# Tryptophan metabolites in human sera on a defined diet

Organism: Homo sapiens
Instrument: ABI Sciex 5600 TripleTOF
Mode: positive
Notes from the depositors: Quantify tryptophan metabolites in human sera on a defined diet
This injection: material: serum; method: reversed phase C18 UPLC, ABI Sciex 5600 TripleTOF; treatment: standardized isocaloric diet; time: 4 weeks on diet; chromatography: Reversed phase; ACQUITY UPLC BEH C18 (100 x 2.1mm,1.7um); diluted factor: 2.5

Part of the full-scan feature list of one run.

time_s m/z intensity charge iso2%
1095 401.808 1.0e2 - -
1095 383.832 8.9e1 - -
1095 432.443 7.0e1 - -
1095 178.176 5.9e1 - -
1095 149.106 4.8e1 - -
1095 171.160 3.2e1 - -
1097 447.388 1.4e2 - -
1097 415.318 1.1e2 - -
1097 363.402 8.8e1 - -
1097 301.179 7.4e1 - -
1097 319.297 6.1e1 - -
1097 355.106 5.8e1 - -
1097 405.881 5.0e1 - -
1097 279.124 3.8e1 - -
1099 352.331 3.1e2 - -
1099 400.809 1.7e2 - -
1099 381.415 1.7e2 1 -
1099 372.308 1.4e2 - -
1099 345.331 1.1e2 - -
1099 313.178 9.1e1 - -
1099 411.312 6.2e1 - -
1099 267.150 5.8e1 - -
1099 284.325 2.9e1 - -
1102 324.363 1.2e2 - -
1102 323.300 4.4e1 - -
1104 322.301 2.0e2 - -
1104 393.245 1.2e2 - -
1104 339.327 1.0e2 - -
1104 449.406 8.7e1 - -
1104 324.360 8.0e1 - -
1104 308.282 6.5e1 - -
1104 425.327 4.9e1 - -
1106 193.178 1.7e2 - -
1106 139.160 1.2e2 - -
1106 157.137 8.7e1 - -
1106 403.304 4.8e1 - -
1109 211.190 2.1e2 - -
1109 197.172 2.1e2 - -
1109 322.297 1.8e2 - -
1109 179.160 1.8e2 - -
1109 207.195 1.6e2 - -
1109 185.172 1.5e2 - -
1109 352.832 1.3e2 - -
1109 111.126 1.3e2 - -
1109 199.189 1.2e2 - -
1109 97.109 1.0e2 - -
1109 183.154 1.0e2 - -
1109 401.312 9.9e1 - -
1109 175.164 8.0e1 - -
1109 237.133 6.4e1 - -
1109 151.126 5.7e1 - -
1109 137.144 4.7e1 - -
1109 203.199 3.5e1 - -
1111 447.381 1.2e2 - -
1111 399.392 9.4e1 - -
1113 381.296 8.6e1 - -
1113 171.116 6.4e1 - -
1113 261.158 6.4e1 - -
1113 242.308 4.3e1 - -
1116 431.437 1.8e2 - -
1116 283.312 1.6e2 - -
1118 331.299 4.6e2 1 -
1118 367.374 2.7e2 - -
1118 235.193 7.5e1 - -
1118 253.243 5.6e1 - -
1118 153.105 4.8e1 - -
1118 56.015 4.7e1 - -
1118 327.237 4.7e1 - -
1118 102.098 3.5e1 - -
1120 366.414 5.5e2 1 -
1120 449.412 1.7e2 - -
1120 417.419 1.2e2 - -
1120 300.176 1.1e2 - -
1120 236.261 7.7e1 - -
1120 406.294 6.9e1 - -
1120 326.414 6.5e1 - -
1120 295.182 5.3e1 - -
1120 221.138 4.6e1 - -
1120 417.339 4.2e1 - -
1122 308.327 2.6e2 - -
1122 368.425 9.6e1 - -
1122 495.460 7.7e1 - -
1122 395.297 6.9e1 - -
1122 336.363 5.7e1 - -
1122 373.310 5.5e1 - -
1122 97.960 4.0e1 - -
1122 227.223 3.4e1 - -
1125 393.337 1.7e2 - -
1125 395.434 1.1e2 - -
1125 473.403 1.1e2 - -
1125 395.379 9.2e1 - -
1125 447.428 8.7e1 - -
1125 402.381 8.5e1 - -
1125 167.050 7.6e1 - -
1125 420.363 7.3e1 - -
1125 381.325 5.4e1 - -
1127 368.378 9.6e1 - -
1127 301.176 9.0e1 - -
1127 339.382 8.3e1 - -
1127 125.104 7.1e1 - -
